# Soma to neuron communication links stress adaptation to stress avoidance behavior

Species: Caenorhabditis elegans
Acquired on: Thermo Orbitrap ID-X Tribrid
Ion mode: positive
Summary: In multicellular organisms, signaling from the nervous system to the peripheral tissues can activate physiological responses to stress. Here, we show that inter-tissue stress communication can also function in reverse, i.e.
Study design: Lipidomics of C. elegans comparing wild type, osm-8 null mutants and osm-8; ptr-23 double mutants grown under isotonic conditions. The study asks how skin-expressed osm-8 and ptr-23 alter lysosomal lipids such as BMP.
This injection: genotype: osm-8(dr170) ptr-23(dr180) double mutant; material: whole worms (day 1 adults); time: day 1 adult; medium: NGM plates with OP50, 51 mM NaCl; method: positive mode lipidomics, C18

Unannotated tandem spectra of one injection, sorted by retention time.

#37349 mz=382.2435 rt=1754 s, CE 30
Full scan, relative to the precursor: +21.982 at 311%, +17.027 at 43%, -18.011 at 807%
strong (>30%): 100.3512 144.5434 285.2780

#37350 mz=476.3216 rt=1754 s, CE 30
strong (>30%): 88.1119 99.0438 169.0855 345.1414 426.5014

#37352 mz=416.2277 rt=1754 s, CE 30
strong (>30%): 59.0600 74.0969 88.1119 123.0822

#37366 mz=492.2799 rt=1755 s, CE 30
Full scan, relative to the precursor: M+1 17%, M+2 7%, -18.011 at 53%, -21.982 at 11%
strong (>30%): 59.0602 88.1121 94.9263 117.9501 146.0835 245.0959 478.0913

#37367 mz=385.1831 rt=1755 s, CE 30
strong (>30%): 52.9014 55.0075 88.1119 92.0236 97.0651 339.1031

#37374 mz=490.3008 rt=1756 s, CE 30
strong (>30%): 60.9457 67.9485 88.1119 89.9815 99.0433 113.0594 142.8977 308.7032 321.8110

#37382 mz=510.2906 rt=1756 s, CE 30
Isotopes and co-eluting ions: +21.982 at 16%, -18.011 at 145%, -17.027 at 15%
strong (>30%): 84.9311 335.4031 375.4314

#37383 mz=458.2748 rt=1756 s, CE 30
strong (>30%): 59.0603 73.9315 88.1121 90.0747 99.8882 249.7872

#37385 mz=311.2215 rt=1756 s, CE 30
strong (>30%): 50.1383 57.9709 61.7867 77.8425 101.3748 108.1335 109.1000 111.3630 125.2039 128.3892 218.6402

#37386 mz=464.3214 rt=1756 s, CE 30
strong (>30%): 79.2011 88.1116 99.0438 123.0799 124.5971

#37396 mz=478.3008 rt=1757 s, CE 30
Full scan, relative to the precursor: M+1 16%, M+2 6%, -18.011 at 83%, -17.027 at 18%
strong (>30%): 97.0645 99.0443 101.0593 113.0594

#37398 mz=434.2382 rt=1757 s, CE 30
strong (>30%): 74.0960 77.9209 78.1011 88.1121 90.0070 99.0441 202.8628 290.0624

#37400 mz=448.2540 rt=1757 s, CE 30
strong (>30%): 88.1120
medium (5-30%): 74.0965 99.0434 115.0750

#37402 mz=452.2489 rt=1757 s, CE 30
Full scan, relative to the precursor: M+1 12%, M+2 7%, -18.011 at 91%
strong (>30%): 50.4613 62.2858 63.5486 69.3988 107.5834 143.7912 342.2287 449.5476

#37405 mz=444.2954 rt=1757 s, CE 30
strong (>30%): 53.9652 74.0962 88.1124 123.1274 195.1969 247.0786

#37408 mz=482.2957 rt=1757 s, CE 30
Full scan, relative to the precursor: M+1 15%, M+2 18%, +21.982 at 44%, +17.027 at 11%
strong (>30%): 52.6322 123.0805 159.0574 206.7925

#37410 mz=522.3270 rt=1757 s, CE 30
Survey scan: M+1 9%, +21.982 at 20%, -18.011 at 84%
strong (>30%): 64.2055 65.9215 97.0648 123.0810

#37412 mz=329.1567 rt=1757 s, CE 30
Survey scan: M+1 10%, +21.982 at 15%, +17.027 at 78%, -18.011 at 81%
strong (>30%): 137.0564 159.0816 222.1219 255.1227 329.1577

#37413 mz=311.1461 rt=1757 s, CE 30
strong (>30%): 123.0802 130.9993 204.2442 311.1488

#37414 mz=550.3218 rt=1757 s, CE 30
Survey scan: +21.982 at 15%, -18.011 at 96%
strong (>30%): 65.9932 67.8216 69.1124 69.8194 77.0677 123.2081 211.3300 540.1565

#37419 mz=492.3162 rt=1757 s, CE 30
strong (>30%): 59.0604 63.0871 99.0433 115.0753 220.1969 230.1439 347.4098 349.3460

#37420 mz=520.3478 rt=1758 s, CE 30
strong (>30%): 77.9990 88.1123 393.7826 478.8334 493.9369

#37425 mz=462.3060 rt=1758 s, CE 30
strong (>30%): 88.1120 97.0650 99.0434 309.4636

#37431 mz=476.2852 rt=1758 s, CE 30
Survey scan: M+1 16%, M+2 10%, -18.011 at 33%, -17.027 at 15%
strong (>30%): 59.0603 74.0961 88.1121 123.0797 283.8153 429.4590

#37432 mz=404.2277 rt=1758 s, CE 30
strong (>30%): 74.0965 88.1121 99.0440 113.0594 121.1022

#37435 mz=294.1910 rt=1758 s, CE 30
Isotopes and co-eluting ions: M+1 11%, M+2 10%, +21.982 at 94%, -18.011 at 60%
strong (>30%): 57.5623 91.6370 124.6483 165.9418

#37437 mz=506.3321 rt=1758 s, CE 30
strong (>30%): 62.8880 62.8929 88.1120 97.0649 99.0433

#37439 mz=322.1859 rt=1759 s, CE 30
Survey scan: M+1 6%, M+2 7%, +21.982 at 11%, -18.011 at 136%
strong (>30%): 79.0592 111.0807 112.8600 116.0589 128.1401 230.2774

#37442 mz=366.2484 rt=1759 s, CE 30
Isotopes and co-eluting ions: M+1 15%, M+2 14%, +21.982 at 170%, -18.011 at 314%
strong (>30%): 117.9249 177.8892 234.2228 235.0170 344.9312

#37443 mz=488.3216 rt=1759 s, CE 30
strong (>30%): 82.8676 88.1119 140.8385 233.2968

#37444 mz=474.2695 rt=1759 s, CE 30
strong (>30%): 55.0001 74.0965 88.1120 251.8870 340.0445

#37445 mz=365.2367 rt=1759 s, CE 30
strong (>30%): 82.6495 115.8322 144.8032 231.2567 242.8825 275.5683

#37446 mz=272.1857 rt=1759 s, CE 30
strong (>30%): 111.0443 167.1074 255.1234 257.2397

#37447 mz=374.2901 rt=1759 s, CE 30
strong (>30%): 74.0963 88.1121 99.0439 109.0650 123.0801 169.0868
medium (5-30%): 63.0061 84.8746

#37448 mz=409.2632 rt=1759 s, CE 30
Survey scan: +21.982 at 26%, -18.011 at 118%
strong (>30%): 72.0069 253.9995 284.9462 316.8326

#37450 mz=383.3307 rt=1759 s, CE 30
strong (>30%): 61.7712 77.5506 96.6982 102.8285 121.0642 128.7489 383.3304
medium (5-30%): 63.7248 107.5651

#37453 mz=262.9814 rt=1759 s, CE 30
strong (>30%): 104.9924
medium (5-30%): 105.0000 182.0504 213.8026 259.9801

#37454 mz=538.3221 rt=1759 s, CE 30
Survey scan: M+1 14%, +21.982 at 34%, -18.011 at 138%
strong (>30%): 58.4410 62.3557 117.3024 166.6983

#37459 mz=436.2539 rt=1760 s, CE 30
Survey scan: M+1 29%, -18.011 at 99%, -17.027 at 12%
strong (>30%): 74.0963 115.0755 202.5442 245.5562 300.2954 318.6251

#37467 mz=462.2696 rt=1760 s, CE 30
strong (>30%): 88.1116 97.0647 99.0441
medium (5-30%): 135.1107
